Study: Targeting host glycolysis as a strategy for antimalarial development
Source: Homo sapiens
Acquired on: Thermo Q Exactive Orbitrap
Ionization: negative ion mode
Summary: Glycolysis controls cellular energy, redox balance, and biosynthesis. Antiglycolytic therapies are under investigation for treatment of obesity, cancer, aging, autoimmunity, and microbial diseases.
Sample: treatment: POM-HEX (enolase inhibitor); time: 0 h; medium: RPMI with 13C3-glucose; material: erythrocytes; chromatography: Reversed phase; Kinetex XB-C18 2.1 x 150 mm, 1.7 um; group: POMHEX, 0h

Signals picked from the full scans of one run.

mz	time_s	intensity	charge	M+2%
83.023	5	1.2e6	-	-
136.050	5	1.1e5	-	-
83.023	8	1.3e6	-	-
74.023	11	3.0e5	-	-
136.050	11	1.2e5	-	-
152.045	11	7.2e4	-	-
60.018	11	2.7e4	-	-
61.019	11	1.8e4	-	-
68.013	12	1.7e6	-	-
75.007	13	9.0e5	-	-
98.023	13	8.3e5	-	-
60.016	14	1.4e6	-	-
83.023	14	1.4e6	-	-
68.013	15	1.4e6	-	-
60.016	17	1.7e6	1	-
83.023	17	1.4e6	-	-
85.003	17	8.9e5	-	-
98.023	17	8.1e5	-	-
72.991	17	5.0e5	-	-
74.023	17	2.8e5	-	-
85.003	20	7.5e5	-	-
61.019	21	1.7e4	-	-
75.007	22	7.3e5	-	-
89.023	24	5.1e5	-	-
85.003	25	8.8e5	-	-
60.016	25	1.6e6	-	-
68.013	28	1.6e6	-	-
136.050	28	1.1e5	-	-
83.023	28	1.3e6	-	-
60.016	31	1.5e6	-	-
163.039	31	1.1e4	-	-
83.023	32	1.3e6	-	-
68.013	34	1.6e6	-	-
85.003	34	9.6e5	-	-
136.050	34	1.1e5	-	-
60.016	35	1.3e6	-	-
180.066	35	1.1e4	-	-
209.057	35	1.0e4	-	-
237.091	37	1.5e4	-	-
85.003	38	8.9e5	-	-
83.023	41	1.5e6	-	-
130.094	41	1.1e4	-	-
60.016	42	1.8e6	-	-
68.013	42	1.8e6	-	-
85.003	42	1.0e6	-	-
75.007	42	9.4e5	-	-
98.023	42	9.1e5	-	-
89.023	42	5.5e5	-	-
72.991	42	5.5e5	-	-
74.023	42	3.2e5	1	-
92.024	42	3.0e5	-	-
106.040	42	2.4e5	-	-
91.029	42	1.2e5	-	-
152.045	42	8.0e4	-	-
115.022	42	1.1e4	-	-
232.869	42	1.1e4	-	-
65.997	42	3.5e5	-	-
83.023	43	1.5e6	-	-
203.082	47	1.3e5	1	-
60.018	47	3.1e4	-	-
134.895	47	1.2e4	-	-
60.016	49	1.7e6	-	-
83.023	50	1.2e6	-	-
75.007	51	9.0e5	-	-
68.013	52	1.6e6	-	-
83.023	52	1.5e6	-	-
85.003	52	9.3e5	-	-
68.997	52	1.1e4	-	-
68.013	52	1.4e6	-	-
60.016	54	1.1e6	-	-
115.075	57	1.7e5	-	-
370.923	57	1.2e4	-	-
68.013	58	1.6e6	-	-
60.016	59	1.6e6	-	-
188.971	60	1.2e4	-	-
83.023	62	1.4e6	-	-
75.007	62	8.9e5	-	-
136.050	62	1.1e5	-	-
118.925	62	2.8e4	-	-
101.982	62	1.8e4	-	-
172.957	62	1.1e4	-	-
264.160	62	1.1e4	-	-
68.013	62	1.6e6	-	-
60.016	62	1.5e6	-	-
83.023	62	1.5e6	-	-
91.029	62	1.3e5	-	-
119.008	62	1.1e4	-	-
75.007	64	8.2e5	-	-
237.973	64	1.1e4	-	-
68.013	65	1.5e6	-	-
91.029	65	1.0e5	-	-
633.126	65	3.5e4	-	-
60.018	65	3.5e4	-	-
316.060	65	1.1e4	-	-
611.144	66	4.1e5	1	9
305.069	66	4.0e5	2	-
354.061	66	2.7e5	1	-
168.027	66	9.1e4	-	-
304.061	66	2.7e4	-	-
83.023	66	1.3e6	-	-
195.810	66	1.1e6	-	-
153.867	66	1.4e5	-	-
338.067	66	9.3e4	-	-
565.047	66	9.3e4	-	-
211.929	66	7.8e4	-	-
210.931	66	6.7e4	-	-
606.074	66	2.9e4	-	-
322.071	66	2.1e4	-	-
134.893	67	7.6e6	-	-
96.968	67	2.9e6	-	-
60.016	67	2.8e6	1	-
136.890	67	2.4e6	-	-
197.807	67	1.4e6	-	-
135.893	67	8.7e5	-	-
259.022	67	7.1e5	1	29
199.804	67	6.7e5	-	-
133.013	67	5.2e5	-	-
132.899	67	3.7e5	-	-
137.890	67	3.0e5	-	-
147.029	67	2.4e5	-	-
262.032	67	2.4e5	-	-
261.038	67	2.1e5	-	-
425.081	67	1.9e5	-	-
229.011	67	1.9e5	-	-
203.067	67	1.7e5	-	-
201.801	67	1.2e5	-	-
250.093	67	1.1e5	-	-
300.049	67	8.7e4	-	-
155.864	67	8.4e4	-	-
260.089	67	7.7e4	-	-
138.889	67	7.6e4	-	-
319.043	67	5.8e4	-	-
289.033	67	5.6e4	-	-
160.060	67	5.0e4	-	-
274.104	67	4.2e4	-	-
349.054	67	3.7e4	-	-
146.045	68	1.0e7	1	-
132.029	68	9.5e6	1	-
195.050	68	9.4e6	1	-
78.957	68	1.8e6	-	-
128.034	68	1.5e6	1	-
165.836	68	1.3e6	-	-
163.839	68	1.3e6	-	-
70.944	68	1.2e6	-	-
191.055	68	1.2e6	-	-
177.039	68	1.1e6	-	-
140.975	68	1.1e6	-	-
135.028	68	1.1e6	-	-
165.039	68	1.1e6	-	-
142.972	68	9.7e5	-	-
72.941	68	8.4e5	-	-
290.088	68	7.2e5	-	-
162.841	68	6.0e5	-	-
164.839	68	5.1e5	-	-
162.838	68	4.9e5	-	-
89.968	68	4.8e5	-	-
318.076	68	4.8e5	-	-
160.841	68	4.7e5	-	-
171.005	68	4.5e5	-	-
167.833	68	4.0e5	-	-
149.044	68	3.6e5	-	-
236.077	68	3.0e5	-	-
326.065	68	2.7e5	-	-
102.054	68	2.5e5	-	-
115.002	68	2.2e5	-	-
166.834	68	2.1e5	-	-
267.072	68	1.8e5	-	-
99.924	68	1.8e5	-	-
193.034	68	1.5e5	-	-
196.894	68	1.5e5	-	-
209.066	68	1.4e5	-	-
347.040	68	1.2e5	-	-
168.831	68	1.1e5	-	-
255.072	68	1.1e5	-	-
272.089	68	1.0e5	-	-
167.996	68	8.5e4	-	-
161.011	68	8.4e4	-	-
171.040	68	8.1e4	-	-
110.984	68	7.4e4	-	-
175.035	68	6.4e4	-	-
157.024	68	3.2e4	-	-
89.023	68	3.9e6	-	-
154.927	68	7.7e5	-	-
131.045	68	7.5e5	-	-
104.033	68	5.7e5	-	-
189.988	68	2.9e5	-	-
200.932	68	2.8e5	-	-
204.004	68	2.8e5	-	-
202.928	68	1.4e5	-	-
191.985	68	1.1e5	-	-
206.001	68	8.6e4	-	-
92.926	69	2.3e7	-	-
94.923	69	1.5e7	-	-
145.061	69	3.7e6	1	-
96.921	69	2.5e6	-	-
152.882	69	1.3e6	-	-
150.885	69	1.3e6	-	-
158.081	69	7.6e4	-	-
137.023	69	5.3e4	-	-
108.900	70	6.2e6	-	-
102.955	70	4.2e6	-	-
110.897	70	4.1e6	-	-
104.952	70	1.4e6	-	-
112.894	70	6.0e5	-	-
203.020	70	5.7e5	-	-
146.982	70	4.7e5	-	-
205.017	70	1.9e5	-	-
218.042	70	1.3e7	1	32
215.032	70	1.2e7	1	32
89.023	70	8.4e6	1	-
116.971	70	6.7e6	1	33
132.945	70	2.6e6	-	-
112.984	70	1.6e6	-	-
92.033	70	1.5e6	-	-
118.929	70	1.3e6	-	-
134.942	70	7.9e5	-	-
124.006	70	6.0e5	-	-
216.027	70	5.7e5	-	-
213.016	70	5.2e5	-	-
120.926	70	4.6e5	-	-
128.958	70	4.4e5	-	-
272.098	70	4.2e5	-	-
171.026	70	3.9e5	-	-
269.088	70	3.3e5	-	-
368.982	70	3.3e5	-	-
157.011	70	2.8e5	-	-
282.937	70	2.5e5	-	-
213.049	70	2.4e5	-	-
370.979	70	2.3e5	-	-
384.957	70	2.3e5	-	-
298.911	70	2.2e5	-	-
184.959	70	2.0e5	-	-
380.914	70	1.9e5	-	-
290.879	70	1.9e5	-	-
386.954	70	1.8e5	-	-
218.994	70	1.6e5	-	-
274.905	70	1.4e5	-	-
194.988	70	1.4e5	-	-
353.009	70	1.3e5	-	-
152.045	70	1.3e5	-	-
364.940	70	1.2e5	-	-
355.006	70	9.0e4	-	-
276.992	70	9.0e4	-	-
174.087	70	7.8e4	-	-
237.091	71	1.2e8	1	4
182.065	71	9.8e6	1	-
179.055	71	8.8e6	1	-
319.094	71	7.2e6	1	4
61.987	71	4.9e6	-	-
311.024	71	3.6e6	1	42
295.050	71	3.2e6	1	35
306.076	71	3.1e6	1	4
235.075	71	2.4e6	-	-
305.079	71	2.4e6	-	-
321.053	71	2.0e6	1	10
71.012	71	1.9e6	1	5
242.087	71	1.6e6	1	-
164.055	71	1.6e6	-	-
228.071	71	1.4e6	-	-
119.034	71	1.4e6	-	-
225.061	71	1.3e6	1	26
113.023	71	1.3e6	-	-
120.037	71	1.1e6	-	-
513.146	71	1.1e6	1	-
116.033	71	1.1e6	-	-
87.007	71	1.1e6	-	-
497.172	71	9.8e5	-	-
420.165	71	8.8e5	-	-
417.155	71	8.6e5	-	-
122.974	71	8.5e5	-	-
238.089	71	7.2e5	-	-
74.022	71	7.1e5	-	-
143.034	71	7.1e5	-	-
401.097	71	7.0e5	-	-
180.050	71	5.5e5	-	-
499.075	71	5.2e5	-	-
393.027	71	4.5e5	-	-
403.056	71	4.4e5	-	-
122.044	71	4.2e5	-	-
344.032	71	4.1e5	-	-
127.050	71	3.9e5	-	-
491.004	71	3.8e5	-	-
328.058	71	3.7e5	-	-
362.130	71	3.6e5	-	-
61.019	71	3.4e5	-	-
131.034	71	3.2e5	-	-
90.017	71	3.2e5	-	-
324.090	71	2.9e5	-	-
409.001	71	2.8e5	-	-
387.082	71	2.8e5	-	-
340.064	71	2.7e5	-	-
337.054	71	2.7e5	-	-
501.033	71	2.6e5	-	-
475.030	71	2.6e5	-	-
485.059	71	2.5e5	-	-
118.050	71	2.4e5	-	-
377.053	71	2.3e5	-	-
129.018	71	2.3e5	-	-
130.050	71	2.0e5	-	-
395.024	71	2.0e5	-	-
573.007	71	2.0e5	-	-
134.044	71	1.9e5	-	-
493.001	71	1.9e5	-	-
419.030	71	1.9e5	-	-
365.139	71	1.8e5	-	-
359.119	71	1.7e5	-	-
115.030	71	1.7e5	-	-
85.028	71	1.6e5	-	-
151.051	71	1.6e5	-	-
476.988	71	1.6e5	-	-
506.978	71	1.5e5	-	-
571.105	71	1.5e5	-	-
325.125	71	1.3e5	-	-
156.026	71	1.3e5	-	-
136.050	71	1.3e5	-	-
483.101	71	1.3e5	-	-
588.981	71	1.2e5	-	-
315.019	71	1.1e5	-	-
328.135	71	1.1e5	-	-
477.027	71	1.1e5	-	-
186.037	71	9.6e4	-	-
99.007	71	9.5e4	-	-
152.054	71	9.0e4	-	-
284.934	71	8.8e4	-	-
134.035	71	8.7e4	-	-
95.012	71	8.3e4	-	-
144.028	71	7.5e4	-	-
229.023	71	6.4e4	-	-
557.033	71	6.2e4	-	-
148.050	71	4.9e4	-	-
335.068	71	6.2e6	1	9
161.044	71	1.5e6	1	-
417.072	71	1.0e6	1	-
88.039	71	1.0e6	-	-
515.048	71	4.8e5	-	-
433.045	71	4.5e5	-	-
475.190	71	3.2e5	-	-
212.064	71	3.0e5	-	-
321.080	71	2.6e5	-	-
346.056	71	1.9e5	-	-
188.020	71	1.2e5	-	-
240.080	71	9.3e4	-	-
590.979	71	5.5e4	-	-
63.961	72	5.7e6	-	-
71.012	72	1.5e6	-	-
114.055	72	1.0e6	-	-
102.026	72	7.5e5	-	-
160.988	72	6.9e5	-	-
262.059	72	3.9e5	-	-
220.082	72	1.5e5	-	-
96.959	72	1.4e5	-	-
130.086	73	1.3e7	1	-
116.070	73	3.0e6	1	-
212.090	73	1.8e6	-	-
101.023	73	1.3e6	-	-
180.066	73	1.2e6	-	-
198.074	73	1.2e6	-	-
138.055	73	1.2e6	-	-
148.043	73	7.5e5	-	-
228.064	73	5.5e5	-	-
132.011	73	4.8e5	-	-
313.161	73	4.4e5	-	-
310.151	73	4.3e5	-	-
214.048	73	3.7e5	-	-
125.017	73	3.6e5	-	-
263.097	73	2.7e5	-	-
256.059	73	2.6e5	-	-
190.042	73	2.4e5	-	-
230.046	73	2.4e5	-	-
134.046	73	1.9e5	-	-
136.039	73	1.8e5	-	-
79.955	73	1.7e5	-	-
454.238	73	1.7e5	-	-
83.012	73	6.6e4	-	-
374.245	73	2.5e6	1	3
434.266	73	1.6e6	1	-
239.077	73	1.5e6	-	-
94.924	73	1.3e6	-	-
353.049	73	8.0e5	1	-
188.045	73	7.4e5	-	-
420.251	73	6.8e5	1	-
410.222	73	5.4e5	-	-
204.019	73	3.2e5	-	-
612.344	73	2.2e5	-	-
207.105	73	1.9e5	-	-
288.882	73	1.7e5	-	-
412.218	73	1.7e5	-	-
141.009	73	1.3e5	-	-
211.127	73	1.2e5	-	-
150.055	73	1.2e5	-	-
275.054	73	1.1e5	-	-
388.856	73	9.6e4	-	-
354.911	73	8.2e4	-	-
285.083	73	7.9e4	-	-
231.063	73	6.4e4	-	-
306.853	73	5.3e4	-	-
494.865	73	5.3e4	-	-
127.000	74	6.8e6	1	1
60.016	74	6.0e6	-	-
221.121	74	2.5e6	1	3
